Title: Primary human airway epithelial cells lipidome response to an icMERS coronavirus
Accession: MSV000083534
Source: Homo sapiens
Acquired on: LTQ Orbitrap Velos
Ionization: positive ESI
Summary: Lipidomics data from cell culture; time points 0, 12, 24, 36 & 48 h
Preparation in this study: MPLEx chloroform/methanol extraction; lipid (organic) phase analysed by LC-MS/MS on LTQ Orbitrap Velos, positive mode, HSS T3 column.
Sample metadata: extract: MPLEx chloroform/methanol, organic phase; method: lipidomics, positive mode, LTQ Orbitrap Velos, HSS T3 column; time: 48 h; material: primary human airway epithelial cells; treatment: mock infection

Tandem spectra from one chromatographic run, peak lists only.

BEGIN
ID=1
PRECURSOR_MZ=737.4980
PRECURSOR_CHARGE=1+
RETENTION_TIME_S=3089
                   mz    Relative intensity
===========================================
             184.0020                   459
             185.0107                    55
             552.4668                   233
             596.6681                    75
             597.5562                    27
             610.3822                    26
             639.5833                    99
             677.6112                    77
             678.6121                    63
             679.5408                  1000
             693.5469                    29
             694.5911                    54
             719.4769                   134
             720.5876                    96
END

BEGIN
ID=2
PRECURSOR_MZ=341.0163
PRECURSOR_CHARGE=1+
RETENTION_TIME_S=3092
                   mz    Relative intensity
===========================================
              91.0573                    27
             310.9686                     8
             324.9860                   379
             326.9646                    10
             341.0169                  1000
END

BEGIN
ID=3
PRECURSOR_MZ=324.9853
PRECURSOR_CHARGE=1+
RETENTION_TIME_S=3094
                   mz    Relative intensity
===========================================
              85.0631                    51
             149.1125                    42
             166.8112                    40
             175.1843                    34
             193.2455                    58
             207.0811                    97
             224.9318                    73
             236.2531                    67
             237.2633                    75
             267.2888                   237
             283.3381                    81
             288.3363                    45
             293.3644                   123
             297.3418                    69
             307.3165                  1000
             310.0280                   264
END

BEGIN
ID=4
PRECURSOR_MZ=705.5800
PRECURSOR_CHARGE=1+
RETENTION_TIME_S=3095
                   mz    Relative intensity
===========================================
             124.9995                    28
             184.0728                  1000
             185.0765                   258
             186.0772                   107
END

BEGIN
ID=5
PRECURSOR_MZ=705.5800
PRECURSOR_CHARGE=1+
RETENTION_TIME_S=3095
                   mz    Relative intensity
===========================================
             184.0589                  1000
             185.0641                   242
             186.0656                    63
             686.6941                   109
             687.7217                    80
END

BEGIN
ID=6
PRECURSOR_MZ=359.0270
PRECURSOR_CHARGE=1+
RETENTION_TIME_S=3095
                   mz    Relative intensity
===========================================
             121.1245                    49
             195.0889                    36
             201.1631                    41
             218.1948                    50
             232.2702                    39
             249.1560                    35
             270.1890                    98
             272.2423                    39
             275.2621                    43
             282.2160                    45
             283.1754                    44
             289.3427                    73
             296.1617                    73
             298.2306                   116
             299.2724                   137
             303.2853                    46
             305.3229                    34
             309.3862                    32
             314.3274                    38
             315.3293                   118
             323.1740                    80
             327.0405                   105
             327.7062                    67
             330.2650                   154
             340.3060                   155
             341.2021                  1000
             342.1174                   191
             345.0750                    42
END

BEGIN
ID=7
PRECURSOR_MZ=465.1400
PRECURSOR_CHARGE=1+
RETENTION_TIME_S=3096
                   mz    Relative intensity
===========================================
             106.9044                    89
             106.9926                    64
             111.1182                    63
             143.9493                    63
             149.0445                   191
             151.0411                   120
             184.0718                   116
             184.1445                    58
             252.8622                    71
             286.0656                    60
             289.1050                    70
             324.3543                    78
             324.9807                   177
             338.9977                    61
             343.0136                   155
             344.0148                   495
             360.0261                   200
             361.0247                   452
             362.0249                  1000
             432.0847                   322
             457.1193                    70
END

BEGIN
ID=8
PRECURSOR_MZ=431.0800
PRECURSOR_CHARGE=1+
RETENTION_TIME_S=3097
                   mz    Relative intensity
===========================================
             149.0444                   291
             150.0431                    36
             151.0411                   107
             167.0549                   107
             169.0515                    44
             225.0423                    42
             227.0386                    34
             326.9832                    48
             341.0166                    71
             342.0165                    72
             343.0142                   435
             344.9937                    34
             359.0273                   181
             360.0277                   168
             361.0247                  1000
             431.0854                    92
END

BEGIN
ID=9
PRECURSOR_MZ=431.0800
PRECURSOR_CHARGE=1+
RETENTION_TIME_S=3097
                   mz    Relative intensity
===========================================
             341.1143                   185
             342.1126                   166
             343.0743                  1000
             343.7208                    65
             361.0518                    42
END

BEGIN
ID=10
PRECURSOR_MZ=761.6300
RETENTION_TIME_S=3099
                   mz    Relative intensity
===========================================
             184.0593                   686
             185.0737                   113
             209.0203                    23
             281.2854                    53
             282.1607                    46
             283.1187                    35
             284.0692                    24
             431.2069                    41
             434.5328                    31
             481.4343                    23
             504.2928                    45
             506.3190                    50
             575.6826                   183
             576.6213                  1000
             577.9199                    27
             590.0774                    39
             620.7317                   288
             627.6258                    23
             631.6896                    31
             634.0125                    29
             647.4899                    27
             673.8955                    26
             702.6846                    78
             703.7653                    90
             717.7328                    39
             743.7325                   139
             744.6115                    89
             752.6938                    23
END

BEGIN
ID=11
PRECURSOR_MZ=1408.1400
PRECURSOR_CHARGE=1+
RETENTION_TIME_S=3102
                   mz    Relative intensity
===========================================
             685.7389                    23
             686.6682                    33
             703.7078                   772
             704.7152                  1000
             705.6854                   410
             717.7152                    23
             718.7109                    45
             886.7687                   405
             887.7961                   752
             888.7831                   329
END

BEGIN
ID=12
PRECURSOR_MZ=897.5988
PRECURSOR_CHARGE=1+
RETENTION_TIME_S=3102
                   mz    Relative intensity
===========================================
             227.1543                   128
             283.0197                   388
             515.6912                   135
             599.4804                   126
             614.6902                   158
             615.7939                   258
             616.6398                   152
             637.7112                  1000
             638.6249                   132
             649.8137                   147
             655.8107                   144
             684.0428                   141
             697.9584                   156
             703.7272                   801
             710.6777                   146
             725.7719                   135
             730.8815                   188
             736.6361                   116
             756.7500                   921
             779.6112                   180
             780.6731                   652
             838.6825                   129
             839.6105                   128
             852.7120                   116
             868.4894                   251
             875.6631                   112
             879.8014                   433
             880.7783                   762
END

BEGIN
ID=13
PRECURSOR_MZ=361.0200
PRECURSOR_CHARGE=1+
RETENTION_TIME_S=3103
                   mz    Relative intensity
===========================================
              95.1178                   111
             107.1046                   150
             142.0977                   216
             147.9120                    72
             151.0004                    59
             153.1055                   222
             161.0953                   128
             177.2246                   115
             179.2205                    74
             211.1739                   247
             248.8654                    67
             259.2540                    52
             276.2192                   101
             283.2466                   153
             326.1761                   170
             333.2621                   148
             341.0716                   196
             343.2531                  1000
             345.1082                   347
END

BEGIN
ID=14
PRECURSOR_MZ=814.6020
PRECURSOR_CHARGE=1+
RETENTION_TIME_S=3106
                   mz    Relative intensity
===========================================
             184.0660                   238
             283.3401                    38
             339.2310                    24
             417.3846                    22
             526.4316                    41
             575.3000                    24
             576.5673                    23
             605.5928                    44
             627.6686                   195
             628.7844                   130
             629.6223                  1000
             645.5922                    21
             684.5854                    28
             703.7616                    20
             755.9346                    29
             756.7310                   157
             767.4636                    20
             784.1104                    27
             796.8204                    47
             797.6213                    21
END

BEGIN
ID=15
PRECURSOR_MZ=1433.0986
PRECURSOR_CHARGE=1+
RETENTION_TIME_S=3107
                   mz    Relative intensity
===========================================
             685.6859                    22
             703.6647                   623
             717.7927                    28
             729.7845                    21
             730.6251                   753
             731.4331                    27
             744.6765                    82
             833.7715                    21
             913.7073                  1000
             914.4540                    28
            1081.7850                    24
END

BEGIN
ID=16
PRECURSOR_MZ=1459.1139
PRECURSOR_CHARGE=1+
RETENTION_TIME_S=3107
                   mz    Relative intensity
===========================================
             703.6609                   557
             717.6895                    28
             756.6561                   872
             770.7333                    85
             939.6875                  1000
             940.4377                    25
END

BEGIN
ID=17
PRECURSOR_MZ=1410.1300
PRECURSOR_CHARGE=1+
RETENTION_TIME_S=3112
                   mz    Relative intensity
===========================================
             685.7036                    21
             686.6503                    20
             703.6949                   599
             704.6740                   684
             705.6741                   401
             706.6573                   822
             707.6258                   638
             717.8425                    27
             718.8123                    41
             720.7024                    76
             721.6296                    86
             809.5234                    25
             886.7512                    28
             887.8341                   172
             888.8082                   285
             889.7672                  1000
             890.7230                   774
             891.7241                    21
END

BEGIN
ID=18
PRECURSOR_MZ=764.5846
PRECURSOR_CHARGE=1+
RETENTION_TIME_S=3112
                   mz    Relative intensity
===========================================
             577.7205                   141
             578.6320                   190
             579.6460                  1000
             623.5728                   165
             706.6487                   429
             746.7395                    21
END

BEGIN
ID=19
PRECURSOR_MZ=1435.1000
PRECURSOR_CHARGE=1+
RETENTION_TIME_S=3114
                   mz    Relative intensity
===========================================
             686.7400                    25
             703.6837                   448
             704.7072                   584
             705.6757                   177
             717.6866                    27
             730.6770                   524
             731.6703                   781
             732.6741                   270
             744.7587                    47
             745.7128                    77
             746.7704                    36
             913.7506                   567
             914.7732                  1000
             915.7642                   472
            1174.6255                    26
END

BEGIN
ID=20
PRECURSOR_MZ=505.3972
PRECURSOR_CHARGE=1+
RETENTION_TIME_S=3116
                   mz    Relative intensity
===========================================
             149.1356                    21
             281.0439                    45
             283.2605                    55
             291.3439                    20
             321.3156                    36
             331.2011                    20
             341.2139                    25
             349.3117                    30
             351.1148                    28
             363.4164                    21
             379.3569                    20
             417.2502                    30
             431.4957                    35
             445.4833                   129
             446.5414                    40
             447.5170                   160
             448.4772                    43
             460.5442                    22
             463.8212                    37
             469.5725                   100
             470.4966                    22
             473.5540                    43
             487.5451                  1000
             488.4325                   108
             489.0757                    40
             496.3678                    23
             497.0968                   144
             498.9147                    28
END

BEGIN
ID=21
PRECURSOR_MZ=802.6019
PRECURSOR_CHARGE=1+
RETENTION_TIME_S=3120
                   mz    Relative intensity
===========================================
             124.9992                    51
             146.9818                    35
             180.9580                    26
             184.0727                  1000
             185.0775                    23
             444.2164                   118
             445.2216                   109
             653.4340                    50
             683.4448                    36
END

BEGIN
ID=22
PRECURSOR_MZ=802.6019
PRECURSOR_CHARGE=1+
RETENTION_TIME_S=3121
                   mz    Relative intensity
===========================================
             184.0506                   319
             283.3423                    30
             444.3627                    79
             445.3947                    51
             503.4708                    51
             504.4121                   142
             584.7161                    38
             603.6428                   352
             604.6169                    31
             617.0460                   100
             617.7264                   198
             619.6140                    56
             653.7744                    62
             659.6239                    42
             674.6287                    42
             683.5529                   176
             698.7462                    32
             713.6465                    78
             715.6572                   105
             728.5444                    31
             742.5979                   139
             743.6204                  1000
             744.6405                   134
             747.3334                    41
             766.7421                    40
             767.5740                    48
             784.6886                   365
             785.5275                   109
END

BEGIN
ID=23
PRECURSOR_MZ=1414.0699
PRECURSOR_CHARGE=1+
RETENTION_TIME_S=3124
                   mz    Relative intensity
===========================================
             706.6740                   833
             707.6404                  1000
             708.6300                   264
             720.6719                   130
             721.6605                   145
             722.6483                    42
             889.7285                    46
             890.7380                    66
             891.7172                    28
            1354.1204                    39
            1355.1395                    26
END

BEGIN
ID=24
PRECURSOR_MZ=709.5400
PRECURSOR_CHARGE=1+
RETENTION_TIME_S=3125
                   mz    Relative intensity
===========================================
             124.9995                    66
             184.0728                  1000
             185.0766                   340
             186.0772                   253
             187.0806                    31
END

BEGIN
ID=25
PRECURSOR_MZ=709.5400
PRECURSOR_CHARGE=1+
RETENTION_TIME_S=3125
                   mz    Relative intensity
===========================================
             184.1324                  1000
             185.0591                   341
             186.1129                   176
END

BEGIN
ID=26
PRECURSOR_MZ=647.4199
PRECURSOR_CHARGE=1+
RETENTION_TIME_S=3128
                   mz    Relative intensity
===========================================
             339.2883                    73
             340.2917                   116
             479.2331                    66
             535.2954                   535
             591.3580                  1000
             647.4208                   870
END

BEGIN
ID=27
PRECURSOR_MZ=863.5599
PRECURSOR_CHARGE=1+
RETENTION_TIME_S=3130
                   mz    Relative intensity
===========================================
             520.7948                   102
             521.7433                   345
             579.5244                   152
             581.2863                    67
             583.5348                   102
             596.4719                    70
             603.5731                   578
             607.5389                   124
             678.6656                   269
             683.8458                   119
             706.8936                   138
             728.5010                    55
             731.7794                    51
             732.6769                    48
             743.5750                    60
             746.7842                    83
             769.6257                    50
             778.6169                   297
             802.6655                    76
             804.8362                    54
             805.8124                    68
             827.8553                    48
             828.7798                    48
             837.5858                    58
             845.1250                   250
             845.7858                  1000
             846.7880                   149
             847.9034                    64
END

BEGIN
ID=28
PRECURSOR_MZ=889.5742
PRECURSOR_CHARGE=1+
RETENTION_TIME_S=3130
                   mz    Relative intensity
===========================================
             104.1065                    51
             143.1658                    28
             159.1683                    38
             184.0726                  1000
             220.7967                    32
             268.7128                    31
             284.0255                    35
             285.0240                    66
             373.1689                    38
             387.4210                    26
             408.4906                    32
             414.0504                    32
             428.5263                    29
             439.2599                    27
             449.2908                    27
             504.7892                    27
             591.3157                    28
             706.5364                    70
             804.3708                    35
             841.9349                    34
END

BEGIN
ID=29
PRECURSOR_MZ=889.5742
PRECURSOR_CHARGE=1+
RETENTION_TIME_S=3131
                   mz    Relative intensity
===========================================
             283.2222                    54
             581.3394                   130
             607.5040                   365
             627.6303                    80
             629.7393                   998
             630.6428                    98
             647.8623                   142
             664.6244                    47
             683.8345                    52
             704.7889                    73
             706.7725                  1000
             728.5753                    54
             729.7251                    52
             745.6824                    63
             755.6487                    73
             757.6393                   107
             758.7958                   126
             759.7959                    65
             787.7351                    90
             788.8573                    48
             804.8613                   267
             829.7834                   102
             853.6648                    96
             857.9844                    45
             871.0240                   121
             871.8428                   464
             872.6621                   166
             881.6768                    53
END

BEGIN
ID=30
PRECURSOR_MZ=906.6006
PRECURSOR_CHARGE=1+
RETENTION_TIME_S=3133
                   mz    Relative intensity
===========================================
             287.0273                  1000
             355.2313                   116
             429.2346                    84
             504.7966                    60
             546.5267                    56
             577.8056                    57
             624.6470                    49
             643.7718                   119
             700.8733                    58
             703.9147                    66
             707.0756                    60
             723.7496                   102
             728.5564                   104
             745.6877                    60
             784.7506                    56
             787.9164                    71
             788.7100                    73
             801.8324                    68
             812.6893                    48
             846.0669                    82
             846.6697                   111
             848.5471                   234
             860.9800                    69
             870.6594                    97
             871.6630                   114
             888.7341                   226
             889.8022                   162
             898.4108                    59
END

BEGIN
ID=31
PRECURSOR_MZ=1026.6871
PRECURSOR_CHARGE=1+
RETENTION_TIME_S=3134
                   mz    Relative intensity
===========================================
             522.6968                   272
             540.5982                  1000
             541.6219                    28
             702.5977                   241
             864.6235                   399
            1008.9991                    44
END

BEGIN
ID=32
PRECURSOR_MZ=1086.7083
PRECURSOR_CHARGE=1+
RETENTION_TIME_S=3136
                   mz    Relative intensity
===========================================
             582.6595                   238
             600.6530                  1000
             601.5852                    30
             744.8333                    27
             745.8677                    23
             762.6373                   234
             866.9243                    22
             923.3191                    49
             924.7910                   348
             973.0988                    26
             997.2725                    27
            1028.0831                    30
            1068.9677                   122
            1086.7067                    58
END

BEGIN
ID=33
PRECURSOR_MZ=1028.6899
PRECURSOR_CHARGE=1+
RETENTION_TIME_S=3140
                   mz    Relative intensity
===========================================
             468.2446                    31
             522.6132                   313
             523.6887                   152
             524.6616                   342
             540.6319                   726
             541.5909                  1000
             542.5818                   908
             556.1890                    28
             627.6188                    26
             650.7761                    27
             702.7651                   170
             703.7732                   178
             704.7716                   301
             747.7329                    48
             797.0563                    28
             864.9604                    93
             865.9081                   459
             866.8326                   709
             867.5479                    36
             880.9913                    25
             907.6594                    35
             908.6310                    55
             909.8590                    26
             972.9280                    43
             990.0776                    41
             995.0612                    27
            1010.6913                   189
            1011.8524                    46
END

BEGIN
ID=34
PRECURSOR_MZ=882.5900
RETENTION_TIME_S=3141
                   mz    Relative intensity
===========================================
             208.0553                   175
             287.0305                   191
             504.4634                   200
             577.6796                   342
             597.8391                   174
             600.4991                   156
             603.7402                   390
             604.6183                   146
             610.6991                   162
             615.8024                   150
             622.8605                   156
             627.7344                   270
             657.9340                   261
             697.9438                   247
             706.8016                   178
             724.8217                   154
             725.7314                   196
             728.8495                   374
             740.8759                   294
             795.7191                   721
             797.9813                   147
             801.0470                   355
             820.8971                   398
             822.6420                  1000
             823.8193                   407
             824.7183                   730
             864.8546                   899
             865.7336                   628
END

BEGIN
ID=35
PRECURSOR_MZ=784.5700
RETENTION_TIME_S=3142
                   mz    Relative intensity
===========================================
             184.0252                  1000
             184.9930                   270
             185.9896                    61
             207.9628                   172
             262.0424                    77
             577.6235                   167
             599.6957                    88
             686.7017                    79
             697.5895                   155
             725.7024                    29
END

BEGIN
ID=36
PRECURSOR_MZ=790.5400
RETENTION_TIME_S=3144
                   mz    Relative intensity
===========================================
             603.6060                   126
             604.6639                   172
             605.6216                  1000
             606.5669                    22
END

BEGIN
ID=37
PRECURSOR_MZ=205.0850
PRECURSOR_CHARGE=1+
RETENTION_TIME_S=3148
                   mz    Relative intensity
===========================================
             104.0560                   220
             109.1275                   123
             135.1707                   114
             137.1479                    70
             148.1048                   109
             149.0622                  1000
             159.1323                    72
             163.1148                   127
             164.0866                   155
             177.2028                    76
END

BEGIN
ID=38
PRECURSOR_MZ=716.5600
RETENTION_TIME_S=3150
                   mz    Relative intensity
===========================================
             184.0631                   854
             184.8073                    46
             536.6660                    26
             573.6300                   107
             574.6179                   144
             575.6176                  1000
             576.4579                    30
             657.7571                    21
             658.7502                    27
             697.7161                    26
             698.6851                   198
             699.7762                    53
END

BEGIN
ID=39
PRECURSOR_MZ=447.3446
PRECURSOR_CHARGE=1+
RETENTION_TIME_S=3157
                   mz    Relative intensity
===========================================
              83.0672                    24
              99.0946                   134
             141.0908                   588
             149.0399                    65
             289.1362                  1000
             307.2179                   303
             343.0807                    29
             429.4790                    38
             430.3851                    32
             431.1759                   873
END

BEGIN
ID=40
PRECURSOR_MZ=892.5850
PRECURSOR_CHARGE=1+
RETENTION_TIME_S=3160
                   mz    Relative intensity
===========================================
             287.0281                   222
             457.3529                    87
             505.3837                    93
             537.4302                    84
             566.5411                   103
             603.8539                    99
             632.5904                   130
             633.7487                    92
             681.6333                    76
             693.6842                    79
             704.2030                    74
             724.7554                    86
             729.8209                    85
             730.5920                    92
             734.4073                   166
             754.7092                    92
             756.6648                    72
             772.8221                    85
             816.8201                    89
             832.7651                    93
             834.8199                   116
             837.4774                    80
             848.8783                    75
             856.6694                   142
             857.8685                   348
             874.8397                  1000
             876.0023                   328
             883.1473                   104
END

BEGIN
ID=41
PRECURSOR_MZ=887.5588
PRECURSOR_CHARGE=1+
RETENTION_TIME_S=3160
                   mz    Relative intensity
===========================================
             184.0726                   386
             243.1724                    37
             265.0129                    36
             283.0179                  1000
             284.0209                   280
             285.0214                   174
             287.2355                    77
             289.9940                    38
             315.2741                    39
             341.3032                   205
             342.3024                    41
             343.2597                    55
             360.0082                    42
             369.3578                    47
             506.0959                    39
             521.7976                    42
             544.1826                    42
             578.7583                    41
             603.5120                    52
             604.5296                    45
             605.5419                   104
             627.5300                    78
             718.3713                    39
             800.8395                    36
             831.8014                    45
             844.9502                    44
             854.2693                    37
             854.3487                    35
END

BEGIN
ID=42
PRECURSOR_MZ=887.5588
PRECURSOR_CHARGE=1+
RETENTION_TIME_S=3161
                   mz    Relative intensity
===========================================
             269.2380                    31
             283.0808                   121
             284.0537                    38
             285.0658                    28
             341.3487                    55
             343.2827                    40
             583.5031                    23
             603.4436                    37
             605.7457                    39
             625.5857                    29
             626.7169                    42
             627.6399                  1000
             645.7565                    27
             702.7463                    59
             755.7301                    22
             756.6532                   317
             869.7825                    56
END

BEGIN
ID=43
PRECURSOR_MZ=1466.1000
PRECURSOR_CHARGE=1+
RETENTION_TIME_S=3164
                   mz    Relative intensity
===========================================
              98.9840                    35
             124.9995                   100
             184.0730                  1000
             185.0766                   130
             186.0773                    30
END

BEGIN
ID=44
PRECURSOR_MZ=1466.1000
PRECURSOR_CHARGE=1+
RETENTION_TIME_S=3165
                   mz    Relative intensity
===========================================
             732.8020                   922
             733.6796                  1000
             734.6246                   247
             746.6896                   117
             747.6946                   151
             748.7080                    38
             915.7626                    44
             916.7626                    64
            1406.2491                    41
            1407.2434                    26
END

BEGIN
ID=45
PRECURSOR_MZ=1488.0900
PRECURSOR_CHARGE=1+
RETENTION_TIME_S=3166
                   mz    Relative intensity
===========================================
             571.6077                    36
             572.5892                    38
             695.6104                    39
             696.6100                    42
             732.6760                   892
             733.4841                    38
             746.7185                   137
             747.7777                    29
             754.7101                   205
             755.7428                   284
             756.6750                  1000
             757.4642                    46
             770.6989                   145
             915.7458                    49
             939.7478                    57
            1429.2045                    58
END

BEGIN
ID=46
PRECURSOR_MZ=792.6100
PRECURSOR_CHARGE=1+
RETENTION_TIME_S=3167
                   mz    Relative intensity
===========================================
             184.0958                    36
             605.6766                    44
             606.6935                    31
             607.8019                   112
             609.6682                   124
             634.5614                    25
             647.6956                    21
             651.7593                    32
             733.6218                  1000
             734.6449                   160
             746.5013                    29
             754.6959                    54
             755.6013                    27
             774.7208                    75
END

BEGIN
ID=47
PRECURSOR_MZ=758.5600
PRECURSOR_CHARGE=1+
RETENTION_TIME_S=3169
                   mz    Relative intensity
===========================================
             184.0347                  1000
             185.0354                   232
             186.0160                    83
             697.5742                    30
             698.6281                   177
             699.6084                    95
END

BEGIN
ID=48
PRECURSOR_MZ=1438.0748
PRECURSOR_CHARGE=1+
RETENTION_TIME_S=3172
                   mz    Relative intensity
===========================================
             704.7578                    25
             705.8342                    39
             706.6656                   894
             707.5649                    25
             720.6784                   159
             732.6804                  1000
             733.6990                    43
             734.7396                    27
             746.7166                   151
             889.8411                    56
             915.7102                    67
             916.8153                    27
             917.7882                    28
            1379.1403                    56
END

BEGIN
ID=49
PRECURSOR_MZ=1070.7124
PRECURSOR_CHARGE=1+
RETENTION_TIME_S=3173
                   mz    Relative intensity
===========================================
             498.3611                    48
             566.6141                   156
             584.6219                  1000
             585.3339                    48
             746.6456                   277
             908.6942                   374
            1052.9319                    59
END

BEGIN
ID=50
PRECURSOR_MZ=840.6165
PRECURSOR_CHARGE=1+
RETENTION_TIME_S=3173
                   mz    Relative intensity
===========================================
              95.0853                    58
              97.0877                    24
             124.9998                    47
             133.1566                    27
             135.1175                    27
             146.9813                   554
             147.9848                    32
             150.0196                    31
             183.8736                    34
             184.0727                  1000
             253.1363                    25
             394.2893                    23
             531.5677                    26
             549.4792                    43
             550.4891                   217
             571.4653                    62
             572.4703                   257
             572.8085                    26
             648.8782                    26
             657.3812                   130
             696.4615                    53
             723.5134                    26
END

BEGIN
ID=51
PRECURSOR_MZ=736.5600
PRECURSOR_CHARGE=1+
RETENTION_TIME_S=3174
                   mz    Relative intensity
===========================================
             124.9995                    30
             184.0730                  1000
             185.0766                   430
             186.0774                   471
             187.0807                   120
             188.0819                    22
             595.4669                    20
             736.5689                    24
END
